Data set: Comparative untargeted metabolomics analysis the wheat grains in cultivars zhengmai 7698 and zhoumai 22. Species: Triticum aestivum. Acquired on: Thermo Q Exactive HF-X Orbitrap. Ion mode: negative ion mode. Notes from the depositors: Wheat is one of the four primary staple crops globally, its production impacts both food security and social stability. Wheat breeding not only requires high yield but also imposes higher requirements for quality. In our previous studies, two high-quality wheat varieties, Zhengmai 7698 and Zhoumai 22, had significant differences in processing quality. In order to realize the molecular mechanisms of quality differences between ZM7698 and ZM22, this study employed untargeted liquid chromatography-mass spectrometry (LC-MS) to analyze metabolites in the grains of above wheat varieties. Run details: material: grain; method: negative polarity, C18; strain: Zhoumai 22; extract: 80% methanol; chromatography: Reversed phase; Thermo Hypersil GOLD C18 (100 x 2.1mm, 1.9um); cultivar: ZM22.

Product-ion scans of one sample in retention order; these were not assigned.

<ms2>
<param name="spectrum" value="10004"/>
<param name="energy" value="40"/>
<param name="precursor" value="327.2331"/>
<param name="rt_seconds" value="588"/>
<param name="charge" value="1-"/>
<mz>59.013 135.118 175.151 177.166 191.182 213.984 214.006 214.027 229.196 249.189 283.243 300.994 327.233</mz>
<intensity>9 1 1 2 2 6 8 2 8 2 45 4 100</intensity>
</ms2>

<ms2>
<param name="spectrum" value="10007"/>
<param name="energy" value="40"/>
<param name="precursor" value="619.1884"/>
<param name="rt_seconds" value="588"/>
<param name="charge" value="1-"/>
<mz>54.013 112.985 152.997 255.233 279.206 279.237 300.973 301.015 341.756 387.820 415.234 483.214 483.281</mz>
<intensity>14 29 55 97 17 63 36 34 17 19 50 28 100</intensity>
</ms2>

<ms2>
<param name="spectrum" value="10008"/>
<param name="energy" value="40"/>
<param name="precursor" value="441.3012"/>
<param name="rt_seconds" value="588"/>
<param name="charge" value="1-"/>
<mz>65.986 107.049 109.065 146.962 174.958 211.870 236.951 271.209 273.226 287.243 289.258 300.974 301.017 304.918 369.283 379.306 382.293 397.312 423.332 441.302</mz>
<intensity>2 15 18 8 10 3 6 5 3 3 8 13 7 8 4 8 8 66 6 100</intensity>
</ms2>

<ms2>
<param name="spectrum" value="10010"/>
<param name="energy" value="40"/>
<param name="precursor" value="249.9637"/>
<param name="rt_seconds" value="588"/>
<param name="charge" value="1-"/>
<mz>112.985 113.988 124.154 132.153 171.875 181.977 205.162 206.164 217.255</mz>
<intensity>100 96 4 3 3 5 5 4 3</intensity>
</ms2>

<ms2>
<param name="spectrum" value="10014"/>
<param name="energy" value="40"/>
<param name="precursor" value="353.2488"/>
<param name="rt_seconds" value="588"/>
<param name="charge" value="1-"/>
<mz>88.039 96.959 110.913 116.928 120.962 148.957 216.239 216.946 264.990 266.989 272.997 279.178 284.935 297.189 300.971 301.007 309.282 312.997 332.995 335.239 337.223 353.254</mz>
<intensity>6 4 1 2 2 6 8 3 1 1 1 1 1 1 1 2 1 1 1 1 3 100</intensity>
</ms2>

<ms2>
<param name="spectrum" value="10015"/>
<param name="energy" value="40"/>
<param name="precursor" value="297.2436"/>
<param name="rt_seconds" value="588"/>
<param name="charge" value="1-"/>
<mz>80.061 92.928 102.141 132.981 149.009 151.066 160.977 228.990 251.238 256.985 264.988 276.992 297.244</mz>
<intensity>2 3 2 6 13 2 8 5 19 4 6 6 100</intensity>
</ms2>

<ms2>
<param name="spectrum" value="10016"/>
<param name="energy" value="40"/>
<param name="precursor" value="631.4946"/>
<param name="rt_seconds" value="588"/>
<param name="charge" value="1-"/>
<mz>78.958 102.114 152.997 189.045 279.235 280.239 300.967 301.010 301.222 426.743</mz>
<intensity>36 28 33 31 52 34 54 100 89 31</intensity>
</ms2>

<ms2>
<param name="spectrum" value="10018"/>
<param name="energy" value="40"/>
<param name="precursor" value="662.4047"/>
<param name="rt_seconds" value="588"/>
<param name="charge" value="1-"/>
<mz>78.959 103.110 152.997 170.832 204.170 214.854 279.233 301.000 579.061 630.388</mz>
<intensity>13 10 38 12 14 12 59 100 13 33</intensity>
</ms2>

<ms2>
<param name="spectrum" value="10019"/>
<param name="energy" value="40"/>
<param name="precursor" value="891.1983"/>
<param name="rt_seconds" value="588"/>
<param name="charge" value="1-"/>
<mz>131.133 300.968 301.010 463.404 711.295 711.404</mz>
<intensity>22 73 100 24 34 38</intensity>
</ms2>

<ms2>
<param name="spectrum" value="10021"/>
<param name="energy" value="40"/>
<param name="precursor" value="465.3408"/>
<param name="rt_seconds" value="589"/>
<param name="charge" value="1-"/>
<mz>58.987 63.000 90.933 192.931 208.214 214.058 214.086 214.127 214.163 221.757 301.004 323.172 337.184 351.204 465.341</mz>
<intensity>2 2 3 3 2 3 7 15 3 3 3 5 16 3 100</intensity>
</ms2>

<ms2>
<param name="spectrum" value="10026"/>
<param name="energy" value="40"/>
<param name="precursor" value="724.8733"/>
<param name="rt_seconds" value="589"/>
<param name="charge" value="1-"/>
<mz>82.952 99.926 112.985 116.928 134.178 255.235 300.997 710.881</mz>
<intensity>11 11 55 10 10 13 100 32</intensity>
</ms2>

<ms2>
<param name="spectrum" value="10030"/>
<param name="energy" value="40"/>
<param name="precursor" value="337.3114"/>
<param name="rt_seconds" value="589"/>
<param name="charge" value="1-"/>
<mz>75.008 79.957 96.959 102.001 104.984 116.995 122.976 132.980 183.906 225.225 291.274 293.289 294.035 300.997 316.988 337.312</mz>
<intensity>2 1 8 1 1 1 1 2 1 1 1 1 1 5 1 100</intensity>
</ms2>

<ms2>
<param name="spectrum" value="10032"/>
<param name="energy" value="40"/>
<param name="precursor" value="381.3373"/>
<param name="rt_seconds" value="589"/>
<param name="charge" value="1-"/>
<mz>79.957 95.952 96.959 122.976 152.996 174.958 176.962 214.917 214.954 221.744 255.234 313.279 320.998 335.333 340.988 360.997 381.338</mz>
<intensity>8 3 64 3 2 5 3 5 8 4 10 8 2 33 2 2 100</intensity>
</ms2>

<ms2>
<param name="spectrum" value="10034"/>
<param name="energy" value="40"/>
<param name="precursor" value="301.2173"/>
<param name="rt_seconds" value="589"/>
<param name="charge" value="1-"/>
<mz>300.989 301.140 301.163 301.181 301.217</mz>
<intensity>2 1 3 4 100</intensity>
</ms2>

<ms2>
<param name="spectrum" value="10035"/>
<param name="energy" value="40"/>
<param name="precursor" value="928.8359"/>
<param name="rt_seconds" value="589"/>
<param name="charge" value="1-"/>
<mz>67.998 169.900 184.791 214.779 214.811 214.834 214.865 214.906 231.826 300.991 374.802 485.979 576.267 770.435</mz>
<intensity>14 14 18 17 97 100 18 17 15 92 14 16 17 15</intensity>
</ms2>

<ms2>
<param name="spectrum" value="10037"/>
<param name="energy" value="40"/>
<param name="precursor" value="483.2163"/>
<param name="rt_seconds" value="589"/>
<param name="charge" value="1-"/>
<mz>78.958 152.995 227.033 255.233 300.988</mz>
<intensity>11 29 4 100 3</intensity>
</ms2>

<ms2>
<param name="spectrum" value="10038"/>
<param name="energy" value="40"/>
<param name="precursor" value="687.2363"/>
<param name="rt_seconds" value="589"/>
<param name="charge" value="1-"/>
<mz>78.958 152.996 180.974 205.869 250.108 255.236 279.236 281.251 300.977 301.018 483.281</mz>
<intensity>20 30 20 20 22 93 49 22 100 29 89</intensity>
</ms2>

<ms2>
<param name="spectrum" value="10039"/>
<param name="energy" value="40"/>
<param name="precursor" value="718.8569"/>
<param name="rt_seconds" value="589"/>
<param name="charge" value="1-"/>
<mz>78.958 88.105 138.828 140.091 152.996 167.790 255.236 256.239 257.241 300.986 343.181 343.237 711.219</mz>
<intensity>41 11 12 12 22 13 48 38 26 100 11 13 34</intensity>
</ms2>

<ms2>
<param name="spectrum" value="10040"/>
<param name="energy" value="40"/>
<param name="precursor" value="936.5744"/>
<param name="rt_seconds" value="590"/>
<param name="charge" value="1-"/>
<mz>129.099 241.917 279.232 300.998 415.232 523.849 555.263 791.472</mz>
<intensity>20 19 100 33 57 17 17 20</intensity>
</ms2>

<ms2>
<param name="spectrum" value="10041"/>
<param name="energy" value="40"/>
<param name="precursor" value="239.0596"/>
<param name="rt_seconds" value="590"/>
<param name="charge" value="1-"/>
<mz>74.990 91.021 102.956 214.176 222.993 223.028</mz>
<intensity>7 7 33 15 3 100</intensity>
</ms2>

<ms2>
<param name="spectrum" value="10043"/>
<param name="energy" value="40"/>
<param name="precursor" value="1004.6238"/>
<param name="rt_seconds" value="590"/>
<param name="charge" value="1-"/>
<mz>152.996 171.046 221.751 255.236 279.237 280.238 281.250 300.965 301.022 483.279 625.623 710.655 856.332</mz>
<intensity>35 26 43 87 67 41 26 92 60 100 32 25 27</intensity>
</ms2>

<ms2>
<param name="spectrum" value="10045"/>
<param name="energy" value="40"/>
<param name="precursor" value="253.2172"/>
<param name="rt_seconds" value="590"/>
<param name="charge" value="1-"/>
<mz>214.212 214.238 235.210 253.217</mz>
<intensity>2 3 1 100</intensity>
</ms2>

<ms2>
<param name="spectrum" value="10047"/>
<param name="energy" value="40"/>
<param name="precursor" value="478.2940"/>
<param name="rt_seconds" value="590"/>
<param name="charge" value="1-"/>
<mz>78.958 96.968 152.995 171.006 478.294</mz>
<intensity>70 6 21 25 100</intensity>
</ms2>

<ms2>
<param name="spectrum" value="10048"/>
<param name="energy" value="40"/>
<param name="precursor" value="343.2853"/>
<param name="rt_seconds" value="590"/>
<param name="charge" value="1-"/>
<mz>72.992 75.008 343.286</mz>
<intensity>26 10 100</intensity>
</ms2>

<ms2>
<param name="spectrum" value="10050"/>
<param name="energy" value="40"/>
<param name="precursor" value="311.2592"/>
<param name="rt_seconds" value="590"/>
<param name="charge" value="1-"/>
<mz>57.034 71.050 118.965 146.960 149.096 174.955 174.977 183.013 242.942 267.269 293.249 300.971 301.015 311.259</mz>
<intensity>2 2 5 32 5 57 2 2 4 10 4 3 2 100</intensity>
</ms2>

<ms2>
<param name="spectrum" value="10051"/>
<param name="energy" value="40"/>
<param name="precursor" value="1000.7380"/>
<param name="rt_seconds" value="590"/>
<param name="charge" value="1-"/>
<mz>78.958 152.996 215.140 215.166 279.233 301.001 1000.738</mz>
<intensity>17 5 5 13 100 4 70</intensity>
</ms2>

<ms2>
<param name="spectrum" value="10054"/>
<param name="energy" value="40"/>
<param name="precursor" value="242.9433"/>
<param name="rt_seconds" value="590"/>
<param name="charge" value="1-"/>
<mz>118.965 146.960 160.976 174.955</mz>
<intensity>16 74 4 100</intensity>
</ms2>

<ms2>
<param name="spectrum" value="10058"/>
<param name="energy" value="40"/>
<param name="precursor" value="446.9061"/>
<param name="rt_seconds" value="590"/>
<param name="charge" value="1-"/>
<mz>118.966 146.960 163.076 174.955 225.007 242.943 279.233 300.981 310.936</mz>
<intensity>4 47 16 100 7 51 12 12 6</intensity>
</ms2>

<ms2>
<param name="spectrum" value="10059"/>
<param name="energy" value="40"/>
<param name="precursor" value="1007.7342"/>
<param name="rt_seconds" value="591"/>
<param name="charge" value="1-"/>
<mz>255.237 279.233 300.988 411.451 475.553 710.177 1007.734</mz>
<intensity>23 100 51 8 8 12 62</intensity>
</ms2>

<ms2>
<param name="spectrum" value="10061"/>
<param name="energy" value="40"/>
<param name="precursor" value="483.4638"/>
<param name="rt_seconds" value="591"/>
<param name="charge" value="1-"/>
<mz>78.958 152.995 213.984 214.009 227.032 255.233</mz>
<intensity>11 31 4 3 4 100</intensity>
</ms2>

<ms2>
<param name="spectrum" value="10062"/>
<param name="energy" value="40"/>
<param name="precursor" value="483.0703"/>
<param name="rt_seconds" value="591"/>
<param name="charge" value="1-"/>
<mz>78.958 152.995 227.032 255.233 301.003</mz>
<intensity>15 34 5 100 5</intensity>
</ms2>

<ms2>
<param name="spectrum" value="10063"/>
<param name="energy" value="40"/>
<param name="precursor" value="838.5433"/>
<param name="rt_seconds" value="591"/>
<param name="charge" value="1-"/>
<mz>66.934 78.958 91.048 129.147 224.901 281.249 301.002 315.114 563.050</mz>
<intensity>17 60 20 21 18 30 100 24 24</intensity>
</ms2>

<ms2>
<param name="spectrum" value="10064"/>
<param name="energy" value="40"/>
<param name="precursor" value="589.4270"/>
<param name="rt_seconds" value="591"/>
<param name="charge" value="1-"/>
<mz>112.985 133.029 180.972 214.139 248.961 316.948 589.429</mz>
<intensity>100 3 18 8 48 25 8</intensity>
</ms2>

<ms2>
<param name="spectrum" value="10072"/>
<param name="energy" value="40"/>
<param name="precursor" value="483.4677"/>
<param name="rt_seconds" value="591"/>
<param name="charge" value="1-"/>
<mz>78.958 152.995 227.032 255.233 300.991</mz>
<intensity>12 31 4 100 3</intensity>
</ms2>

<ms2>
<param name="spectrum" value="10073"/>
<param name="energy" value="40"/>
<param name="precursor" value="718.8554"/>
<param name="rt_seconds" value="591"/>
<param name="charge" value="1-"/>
<mz>78.959 92.036 146.962 152.997 164.119 174.958 223.060 255.237 256.240 257.241 300.963 301.005 531.504 711.479 711.606</mz>
<intensity>47 14 13 23 14 13 12 53 49 23 27 100 13 21 27</intensity>
</ms2>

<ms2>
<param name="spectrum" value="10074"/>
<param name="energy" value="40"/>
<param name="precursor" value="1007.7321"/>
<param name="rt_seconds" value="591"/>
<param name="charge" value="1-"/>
<mz>175.948 255.235 279.233 300.968 301.011 463.199 711.277 731.835 985.907 1007.740</mz>
<intensity>10 22 100 28 33 12 20 11 11 80</intensity>
</ms2>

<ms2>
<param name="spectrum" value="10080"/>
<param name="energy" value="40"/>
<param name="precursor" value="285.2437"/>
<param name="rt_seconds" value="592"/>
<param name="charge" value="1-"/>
<mz>120.962 148.956 216.992 237.225 239.238 264.994 285.244</mz>
<intensity>2 6 3 3 54 4 100</intensity>
</ms2>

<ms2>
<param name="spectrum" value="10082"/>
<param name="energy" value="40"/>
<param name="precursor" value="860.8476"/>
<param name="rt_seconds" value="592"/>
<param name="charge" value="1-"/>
<mz>78.958 96.969 152.995 223.002 241.013 242.020 258.926 279.233 280.241 281.249 282.251 301.004 531.805 805.196</mz>
<intensity>100 19 31 12 36 8 7 52 31 54 35 16 8 8</intensity>
</ms2>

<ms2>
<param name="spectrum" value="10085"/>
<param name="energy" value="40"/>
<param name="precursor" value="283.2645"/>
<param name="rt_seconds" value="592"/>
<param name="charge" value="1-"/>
<mz>179.015 194.989 214.995 216.992 223.003 235.001 262.995 266.967 283.265</mz>
<intensity>2 2 2 3 2 1 2 1 100</intensity>
</ms2>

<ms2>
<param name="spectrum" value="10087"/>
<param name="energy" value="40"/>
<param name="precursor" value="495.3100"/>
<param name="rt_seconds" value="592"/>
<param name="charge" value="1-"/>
<mz>55.034 78.958 86.986 107.050 109.065 112.985 154.975 213.845 213.877 213.914 213.950 213.987 221.755 222.961 290.949 300.979 301.023 358.941 427.310 451.320 487.572 495.309</mz>
<intensity>5 5 16 9 41 68 19 5 10 30 7 6 7 32 56 6 6 4 9 27 5 100</intensity>
</ms2>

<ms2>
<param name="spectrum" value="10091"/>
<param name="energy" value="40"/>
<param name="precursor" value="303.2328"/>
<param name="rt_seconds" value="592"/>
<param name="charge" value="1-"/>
<mz>59.013 79.957 205.198 231.213 259.243 285.226 301.002 303.233</mz>
<intensity>5 1 1 1 8 1 3 100</intensity>
</ms2>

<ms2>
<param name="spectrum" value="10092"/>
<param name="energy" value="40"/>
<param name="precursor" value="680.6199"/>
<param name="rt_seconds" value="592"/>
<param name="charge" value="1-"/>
<mz>73.029 136.989 223.210 253.219 272.167 301.010 337.347 368.345 378.377 383.353 426.400 438.408 680.621</mz>
<intensity>4 3 11 8 4 8 36 4 4 16 4 4 100</intensity>
</ms2>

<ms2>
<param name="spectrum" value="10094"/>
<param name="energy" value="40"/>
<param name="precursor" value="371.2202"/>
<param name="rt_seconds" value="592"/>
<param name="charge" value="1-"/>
<mz>59.013 112.986 259.243 300.968 301.011 303.196 303.233 371.221</mz>
<intensity>7 6 6 4 6 5 100 68</intensity>
</ms2>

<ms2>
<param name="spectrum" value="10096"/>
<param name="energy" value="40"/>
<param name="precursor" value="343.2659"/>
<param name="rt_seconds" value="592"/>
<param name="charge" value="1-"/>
<mz>72.992 75.008 81.034 135.046 300.986 301.258</mz>
<intensity>100 34 3 3 11 5</intensity>
</ms2>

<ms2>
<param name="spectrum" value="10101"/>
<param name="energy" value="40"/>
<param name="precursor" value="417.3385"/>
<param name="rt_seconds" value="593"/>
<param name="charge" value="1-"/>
<mz>78.958 81.029 81.034 149.061 152.995 154.000 155.001 279.233 280.236 281.240 300.973 377.007 389.347 396.997 401.117 417.339</mz>
<intensity>3 2 2 4 10 2 6 24 16 60 5 2 3 2 2 100</intensity>
</ms2>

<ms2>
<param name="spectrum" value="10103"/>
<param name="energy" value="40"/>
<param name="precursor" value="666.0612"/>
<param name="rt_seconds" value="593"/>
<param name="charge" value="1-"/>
<mz>132.920 184.041 231.867 241.135 300.985 349.352 465.234 525.239 584.943 666.064</mz>
<intensity>14 32 17 17 52 16 16 17 17 100</intensity>
</ms2>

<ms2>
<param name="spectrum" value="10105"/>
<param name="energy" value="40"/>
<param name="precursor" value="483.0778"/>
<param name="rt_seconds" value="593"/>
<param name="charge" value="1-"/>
<mz>78.958 152.995 227.036 255.205 255.233 300.993</mz>
<intensity>10 28 3 4 100 5</intensity>
</ms2>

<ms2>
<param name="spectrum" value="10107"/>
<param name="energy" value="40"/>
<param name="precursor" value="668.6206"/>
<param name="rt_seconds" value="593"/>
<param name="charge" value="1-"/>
<mz>172.160 215.188 300.990 323.337 369.343 524.665 549.763 602.380 668.621</mz>
<intensity>9 100 31 28 9 9 9 8 92</intensity>
</ms2>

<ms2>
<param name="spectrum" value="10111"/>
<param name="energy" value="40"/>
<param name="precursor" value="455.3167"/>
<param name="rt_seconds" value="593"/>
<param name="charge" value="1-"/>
<mz>109.065 112.985 114.989 180.973 248.962 250.966 301.000 353.284 355.302 367.302 377.287 383.293 395.296 409.316 411.327 455.319</mz>
<intensity>27 30 10 4 7 8 15 11 13 5 5 3 32 4 100 95</intensity>
</ms2>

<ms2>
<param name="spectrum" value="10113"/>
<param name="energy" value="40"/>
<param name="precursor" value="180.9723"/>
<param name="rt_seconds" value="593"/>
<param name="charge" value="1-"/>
<mz>112.985 149.009</mz>
<intensity>100 5</intensity>
</ms2>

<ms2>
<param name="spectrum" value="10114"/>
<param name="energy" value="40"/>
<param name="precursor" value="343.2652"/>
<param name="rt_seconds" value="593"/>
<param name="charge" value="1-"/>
<mz>72.992 75.008 81.034 135.045 206.902 300.985 301.258 322.996</mz>
<intensity>100 39 4 4 6 7 4 3</intensity>
</ms2>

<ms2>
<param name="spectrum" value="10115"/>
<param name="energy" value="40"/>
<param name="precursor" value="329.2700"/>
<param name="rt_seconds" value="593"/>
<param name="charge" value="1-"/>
<mz>72.992 75.008 90.933 146.924 192.930 215.931 215.956 240.991 253.257 268.986 280.714 283.265 288.994 300.977 301.010 309.001 329.270</mz>
<intensity>24 6 5 5 4 4 15 4 2 3 2 4 5 4 2 3 100</intensity>
</ms2>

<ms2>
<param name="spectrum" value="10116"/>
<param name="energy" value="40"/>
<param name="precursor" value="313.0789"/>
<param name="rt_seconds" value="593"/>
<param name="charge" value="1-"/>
<mz>74.990 91.021 93.001 174.957 176.962 252.990 255.233 273.000 283.264 293.007 297.050 300.993</mz>
<intensity>16 75 7 3 3 4 55 5 100 3 4 14</intensity>
</ms2>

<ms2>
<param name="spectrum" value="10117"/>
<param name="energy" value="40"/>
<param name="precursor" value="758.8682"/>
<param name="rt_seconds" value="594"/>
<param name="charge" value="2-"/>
<mz>140.738 141.677 159.231 201.165 214.598 214.622 255.233 279.234 300.996 370.185</mz>
<intensity>8 10 10 9 18 100 23 14 30 9</intensity>
</ms2>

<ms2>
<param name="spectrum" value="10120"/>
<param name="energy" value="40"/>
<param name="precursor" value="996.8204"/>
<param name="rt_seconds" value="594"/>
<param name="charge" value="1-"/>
<mz>221.759 300.992 301.059 472.348 528.320 652.422 710.199</mz>
<intensity>31 100 23 22 20 24 22</intensity>
</ms2>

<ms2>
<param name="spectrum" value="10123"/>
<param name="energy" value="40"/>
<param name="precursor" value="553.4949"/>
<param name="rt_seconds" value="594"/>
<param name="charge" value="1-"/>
<mz>57.044 78.959 123.856 152.997 223.003 255.234 256.240 257.243 300.975 301.017 485.280</mz>
<intensity>11 42 11 20 23 56 32 33 39 17 100</intensity>
</ms2>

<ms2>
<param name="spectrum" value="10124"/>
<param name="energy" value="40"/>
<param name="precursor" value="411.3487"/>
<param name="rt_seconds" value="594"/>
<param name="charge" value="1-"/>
<mz>78.958 109.065 152.995 153.999 154.999 206.898 223.206 227.863 239.202 300.991 343.286 347.333 353.288 355.301 365.335 395.296 409.317</mz>
<intensity>73 26 100 33 62 11 18 9 23 58 24 32 18 24 10 73 14</intensity>
</ms2>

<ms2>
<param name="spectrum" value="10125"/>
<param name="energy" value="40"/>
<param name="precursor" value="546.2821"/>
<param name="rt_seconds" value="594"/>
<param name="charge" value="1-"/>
<mz>78.958 152.995 171.006 216.009 216.036 301.000 375.777 380.727 478.294</mz>
<intensity>69 27 26 30 24 13 5 6 100</intensity>
</ms2>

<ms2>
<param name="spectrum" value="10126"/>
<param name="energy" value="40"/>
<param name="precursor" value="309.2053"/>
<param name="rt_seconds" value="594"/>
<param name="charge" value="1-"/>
<mz>96.959 104.953 110.975 112.985 172.942 204.991 214.179 224.998 240.990 241.016 241.217 268.987 288.993 291.200 301.005 309.209</mz>
<intensity>39 57 5 8 7 6 43 4 5 3 100 5 5 3 7 51</intensity>
</ms2>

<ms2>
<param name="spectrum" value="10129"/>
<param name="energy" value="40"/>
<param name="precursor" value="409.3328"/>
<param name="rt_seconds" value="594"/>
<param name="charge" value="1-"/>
<mz>78.958 96.968 152.995 409.329</mz>
<intensity>45 4 100 6</intensity>
</ms2>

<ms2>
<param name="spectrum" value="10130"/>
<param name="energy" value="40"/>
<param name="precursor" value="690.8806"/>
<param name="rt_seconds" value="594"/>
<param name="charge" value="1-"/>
<mz>81.960 216.249 275.106 300.987 329.385</mz>
<intensity>11 100 11 30 11</intensity>
</ms2>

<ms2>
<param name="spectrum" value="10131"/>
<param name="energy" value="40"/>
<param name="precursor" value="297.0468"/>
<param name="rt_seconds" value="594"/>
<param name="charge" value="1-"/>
<mz>92.927 113.094 116.995 131.984 132.981 149.009 159.047 160.977 216.229 216.266 228.990 243.934 251.240 253.255 256.988 264.985 276.991 281.018 297.047</mz>
<intensity>6 4 4 4 9 54 4 14 15 5 8 4 5 6 11 22 7 9 100</intensity>
</ms2>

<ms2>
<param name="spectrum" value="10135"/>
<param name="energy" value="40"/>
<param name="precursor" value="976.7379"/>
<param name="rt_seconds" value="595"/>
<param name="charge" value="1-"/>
<mz>78.958 152.995 255.233 277.150 279.233 300.977 617.312 710.209 785.203 976.738</mz>
<intensity>20 6 41 3 100 19 4 8 3 62</intensity>
</ms2>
